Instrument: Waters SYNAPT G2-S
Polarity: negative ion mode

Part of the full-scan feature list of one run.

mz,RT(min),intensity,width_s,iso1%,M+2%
305.015,5.84,4.9e2,15,-,-
399.200,5.84,4.3e2,15,-,-
402.181,5.84,3.1e2,9,-,-
404.172,5.86,2.5e3,18,28,-
477.136,5.86,2.0e3,5,-,-
287.149,5.86,2.0e3,10,-,-
441.176,5.86,1.7e3,4,27,-
273.170,5.86,1.4e3,8,-,-
275.092,5.86,1.3e3,7,-,-
332.153,5.86,9.0e2,9,-,-
425.179,5.86,7.9e2,7,-,-
181.054,5.86,6.9e2,14,-,-
162.023,5.86,5.1e2,14,-,-
213.113,5.86,4.9e2,10,-,-
461.236,5.86,4.2e2,9,-,-
607.121,5.86,4.0e2,13,-,-
527.037,5.86,3.2e2,7,-,-
555.041,5.86,3.0e2,15,-,-
245.139,5.89,3.4e3,4,-,-
285.079,5.89,2.6e3,10,19,-
283.060,5.89,2.4e3,4,-,-
303.144,5.89,2.3e3,5,-,-
413.179,5.89,2.1e3,7,21,-
725.342,5.89,2.0e3,6,26,-
239.069,5.89,1.6e3,5,-,-
157.124,5.89,1.5e3,5,-,-
321.063,5.89,1.5e3,6,-,-
285.064,5.89,1.5e3,5,-,-
385.184,5.89,1.4e3,10,-,-
447.194,5.89,9.0e2,7,-,-
427.194,5.89,8.9e2,10,-,-
418.210,5.89,7.3e2,7,-,-
417.117,5.89,6.8e2,6,-,-
284.034,5.89,6.3e2,4,-,-
301.037,5.89,5.6e2,8,-,-
409.148,5.89,3.0e2,15,-,-
801.328,5.91,3.1e3,6,42,19
589.110,5.91,2.0e3,6,-,-
417.211,5.91,1.5e3,8,-,-
333.154,5.91,1.3e3,5,-,-
390.193,5.91,1.3e3,7,-,-
421.225,5.91,1.1e3,6,-,-
287.186,5.91,8.8e2,6,-,-
381.157,5.91,8.5e2,6,-,-
392.170,5.91,7.3e2,5,-,-
229.144,5.91,6.0e2,11,-,-
268.038,5.91,5.6e2,5,-,-
423.072,5.91,5.2e2,6,-,-
399.165,5.91,5.2e2,7,-,-
525.231,5.91,4.1e2,6,-,-
445.205,5.92,5.5e3,4,-,-
427.158,5.92,3.1e3,4,-,-
445.241,5.92,2.8e3,4,27,-
284.150,5.92,2.6e3,4,-,-
508.218,5.92,2.5e3,4,25,-
407.171,5.92,1.8e3,4,-,-
403.195,5.92,1.7e3,6,-,-
268.155,5.92,1.6e3,5,-,-
389.180,5.92,1.6e3,10,-,-
363.201,5.92,1.5e3,4,-,-
185.118,5.92,9.6e2,3,-,-
797.150,5.92,9.5e2,9,43,-
397.184,5.92,9.0e2,9,-,-
227.128,5.92,8.8e2,8,-,-
265.143,5.92,7.5e2,10,-,-
295.155,5.92,7.4e2,8,-,-
379.084,5.92,6.4e2,7,-,-
325.128,5.92,6.4e2,7,-,-
251.095,5.92,5.4e2,10,-,-
355.136,5.92,4.9e2,12,-,-
342.106,5.92,4.9e2,5,-,-
320.149,5.94,3.9e3,3,-,-
367.047,5.94,3.3e3,11,24,-
439.186,5.94,2.7e3,3,-,-
242.139,5.94,2.2e3,4,-,-
332.116,5.94,1.8e3,6,20,-
321.090,5.94,1.2e3,12,-,-
367.011,5.94,8.3e2,10,-,-
419.191,5.94,7.1e2,4,-,-
281.102,5.94,6.8e2,5,-,-
344.151,5.94,6.2e2,18,-,-
475.216,5.94,3.3e2,6,-,-
113.024,5.96,4.0e3,4,-,-
303.217,5.96,2.8e3,4,-,-
373.185,5.96,1.7e3,6,27,-
453.173,5.96,1.2e3,5,-,-
164.072,5.96,7.9e2,23,-,-
345.154,5.96,7.7e2,5,-,-
392.990,5.96,7.2e2,11,-,-
291.091,5.96,6.8e2,9,-,-
386.162,5.96,6.0e2,16,-,-
371.113,5.96,3.1e2,11,-,-
379.173,5.96,3.0e2,14,-,-
351.016,5.98,4.2e3,11,19,-
481.159,5.98,2.7e3,4,-,-
271.060,5.98,2.4e3,8,15,-
239.069,5.98,1.8e3,5,-,-
359.169,5.98,1.4e3,5,-,-
397.094,5.98,1.2e3,8,-,-
240.124,5.98,1.0e3,4,-,-
